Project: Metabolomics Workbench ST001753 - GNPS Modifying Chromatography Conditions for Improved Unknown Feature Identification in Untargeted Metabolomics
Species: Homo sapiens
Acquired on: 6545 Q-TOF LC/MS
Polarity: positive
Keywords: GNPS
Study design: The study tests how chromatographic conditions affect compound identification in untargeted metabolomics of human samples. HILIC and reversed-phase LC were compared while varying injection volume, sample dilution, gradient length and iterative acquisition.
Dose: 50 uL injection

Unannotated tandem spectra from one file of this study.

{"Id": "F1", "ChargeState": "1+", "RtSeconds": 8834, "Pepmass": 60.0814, "Mz": [44.050, 45.058, 60.080, 42.034, 43.018, 43.029], "h": [100, 37, 12, 6, 5, 4]}

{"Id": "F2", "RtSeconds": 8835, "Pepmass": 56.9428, "Mz": [56.942, 41.026], "h": [100, 7]}

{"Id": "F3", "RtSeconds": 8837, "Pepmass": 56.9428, "Mz": [56.942, 41.040], "h": [100, 18]}

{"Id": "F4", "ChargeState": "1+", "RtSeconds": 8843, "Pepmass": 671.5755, "Mz": [671.572, 303.229, 89.057, 161.133, 660.272, 122.110, 522.505, 257.221, 543.149], "h": [100, 15, 1, 1, 1, 1, 1, 1, 1]}

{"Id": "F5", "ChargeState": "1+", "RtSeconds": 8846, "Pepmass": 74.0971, "Mz": [46.065, 44.050, 74.096, 45.058], "h": [100, 29, 20, 4]}

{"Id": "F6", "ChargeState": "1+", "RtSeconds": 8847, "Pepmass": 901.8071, "Mz": [602.521, 901.802, 601.517, 604.536, 603.531, 884.776, 605.536, 628.536], "h": [100, 55, 51, 50, 31, 12, 5, 5]}

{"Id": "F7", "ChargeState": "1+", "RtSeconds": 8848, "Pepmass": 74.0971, "Mz": [46.066, 44.050, 74.096, 45.058], "h": [100, 27, 23, 6]}

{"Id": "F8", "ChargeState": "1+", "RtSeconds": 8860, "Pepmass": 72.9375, "Mz": [72.937, 55.934, 45.034, 46.065], "h": [100, 89, 15, 4]}

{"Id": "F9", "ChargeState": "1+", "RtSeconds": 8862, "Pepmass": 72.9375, "Mz": [72.937, 55.934, 45.034, 43.018], "h": [100, 54, 20, 4]}

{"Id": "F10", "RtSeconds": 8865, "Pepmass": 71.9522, "Mz": [71.952, 44.050, 55.957, 56.048, 42.034, 57.057, 55.936, 42.143], "h": [100, 27, 20, 18, 16, 13, 9, 1]}

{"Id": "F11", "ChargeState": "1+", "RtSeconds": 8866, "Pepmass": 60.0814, "Mz": [44.050, 45.058, 60.082, 43.018], "h": [100, 20, 7, 6]}

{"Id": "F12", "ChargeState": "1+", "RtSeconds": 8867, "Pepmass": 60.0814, "Mz": [44.050, 60.081, 45.058, 43.018], "h": [100, 21, 21, 10]}

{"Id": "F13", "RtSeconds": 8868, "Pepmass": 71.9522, "Mz": [71.952, 44.050, 56.051, 55.957, 42.033], "h": [100, 19, 11, 9, 4]}

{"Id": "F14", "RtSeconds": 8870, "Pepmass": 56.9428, "Mz": [56.942, 42.022, 41.039], "h": [100, 26, 20]}

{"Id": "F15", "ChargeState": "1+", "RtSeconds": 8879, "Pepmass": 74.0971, "Mz": [46.066, 44.050, 74.097, 45.058], "h": [100, 41, 26, 7]}

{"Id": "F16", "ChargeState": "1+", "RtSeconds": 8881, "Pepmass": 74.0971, "Mz": [46.066, 44.050, 74.097], "h": [100, 38, 22]}

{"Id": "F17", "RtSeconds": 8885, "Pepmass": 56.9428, "Mz": [56.942, 42.033, 42.118], "h": [100, 11, 1]}

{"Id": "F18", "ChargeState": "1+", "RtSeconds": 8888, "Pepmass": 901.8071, "Mz": [602.522, 901.802, 604.537, 603.533, 601.518, 628.536, 884.775, 576.505, 600.504, 605.544, 627.531, 263.235, 575.501, 46.066, 599.503, 885.776], "h": [100, 79, 68, 43, 41, 21, 20, 12, 11, 8, 8, 6, 6, 5, 5, 4]}

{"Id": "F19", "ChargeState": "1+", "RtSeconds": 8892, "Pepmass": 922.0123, "Mz": [922.008, 789.988], "h": [100, 1]}

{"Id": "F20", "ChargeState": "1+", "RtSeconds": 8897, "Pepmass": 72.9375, "Mz": [72.937, 55.934, 45.034, 44.050, 43.017, 45.015, 55.958], "h": [100, 64, 15, 7, 3, 3, 3]}

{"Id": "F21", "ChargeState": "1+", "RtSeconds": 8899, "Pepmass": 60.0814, "Mz": [44.050, 45.058, 60.081, 43.018], "h": [100, 25, 8, 7]}

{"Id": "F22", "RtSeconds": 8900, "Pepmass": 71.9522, "Mz": [71.952, 55.958, 44.050, 55.934, 42.040, 56.963, 43.953, 56.049, 43.043, 55.053], "h": [100, 34, 25, 15, 11, 7, 7, 6, 6, 5]}

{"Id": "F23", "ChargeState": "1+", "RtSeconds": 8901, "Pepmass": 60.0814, "Mz": [44.050, 45.058, 60.082, 43.019, 42.035, 43.029], "h": [100, 26, 21, 10, 6, 5]}

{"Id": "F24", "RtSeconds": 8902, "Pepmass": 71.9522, "Mz": [71.952, 44.050, 57.057, 55.957, 55.054, 56.049, 42.033, 40.292, 49.996], "h": [100, 18, 13, 12, 7, 6, 4, 1, 1]}

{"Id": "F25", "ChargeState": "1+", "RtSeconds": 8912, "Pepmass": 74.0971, "Mz": [46.066, 44.050, 74.097, 45.058], "h": [100, 27, 18, 5]}

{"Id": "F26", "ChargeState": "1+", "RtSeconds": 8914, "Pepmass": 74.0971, "Mz": [46.066, 44.050, 74.096, 45.058], "h": [100, 37, 18, 5]}

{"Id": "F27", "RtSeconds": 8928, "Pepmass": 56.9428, "Mz": [56.941, 41.040], "h": [100, 16]}

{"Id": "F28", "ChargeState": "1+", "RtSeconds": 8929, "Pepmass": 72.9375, "Mz": [72.937, 55.934, 45.034, 41.039, 44.050], "h": [100, 90, 31, 11, 4]}

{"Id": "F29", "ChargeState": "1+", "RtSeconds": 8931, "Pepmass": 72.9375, "Mz": [72.937, 55.935, 45.034, 41.039, 55.054, 56.050, 44.049], "h": [100, 77, 13, 7, 4, 4, 4]}

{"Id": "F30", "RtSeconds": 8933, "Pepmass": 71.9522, "Mz": [71.952, 44.049, 42.035, 70.065, 57.059, 55.958, 56.049], "h": [100, 27, 17, 9, 7, 5, 5]}

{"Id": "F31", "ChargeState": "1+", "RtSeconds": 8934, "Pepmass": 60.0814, "Mz": [44.050, 45.057, 60.081], "h": [100, 28, 8]}

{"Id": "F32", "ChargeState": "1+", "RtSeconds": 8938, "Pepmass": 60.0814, "Mz": [44.050, 60.081, 45.058, 43.017], "h": [100, 18, 18, 8]}

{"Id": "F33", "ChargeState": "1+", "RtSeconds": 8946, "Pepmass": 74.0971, "Mz": [46.066, 44.050, 74.097, 45.058], "h": [100, 40, 24, 5]}

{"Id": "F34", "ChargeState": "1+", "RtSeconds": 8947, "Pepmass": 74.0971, "Mz": [46.066, 44.050, 74.097], "h": [100, 28, 23]}

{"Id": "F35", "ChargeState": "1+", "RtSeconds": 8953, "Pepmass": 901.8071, "Mz": [901.803, 604.538, 600.507, 603.533, 602.522, 884.777, 599.501, 601.516, 628.538, 578.523, 577.519, 605.540, 263.236, 885.778, 627.536, 289.252, 866.766, 95.085, 264.240], "h": [100, 99, 61, 51, 48, 39, 27, 24, 22, 19, 10, 9, 8, 7, 7, 6, 6, 5, 5]}

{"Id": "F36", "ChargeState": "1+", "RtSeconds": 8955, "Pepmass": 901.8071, "Mz": [604.536, 901.802, 600.506, 603.532, 602.521, 884.774, 601.515, 599.500, 628.535, 578.520, 577.517, 627.531, 605.539, 289.253, 263.236, 866.764], "h": [100, 84, 50, 46, 42, 40, 27, 27, 25, 15, 11, 9, 7, 7, 5, 5]}

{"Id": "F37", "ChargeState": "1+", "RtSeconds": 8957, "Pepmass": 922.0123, "Mz": [922.008, 921.734], "h": [100, 22]}

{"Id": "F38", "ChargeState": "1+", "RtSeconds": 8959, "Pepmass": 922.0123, "Mz": [922.008, 921.732], "h": [100, 22]}

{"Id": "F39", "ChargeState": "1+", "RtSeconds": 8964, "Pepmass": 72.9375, "Mz": [72.937, 55.934, 45.034, 41.039, 43.018, 44.050], "h": [100, 94, 11, 10, 5, 4]}

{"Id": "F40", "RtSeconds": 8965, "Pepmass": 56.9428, "Mz": [56.941, 41.038, 41.027], "h": [100, 15, 9]}
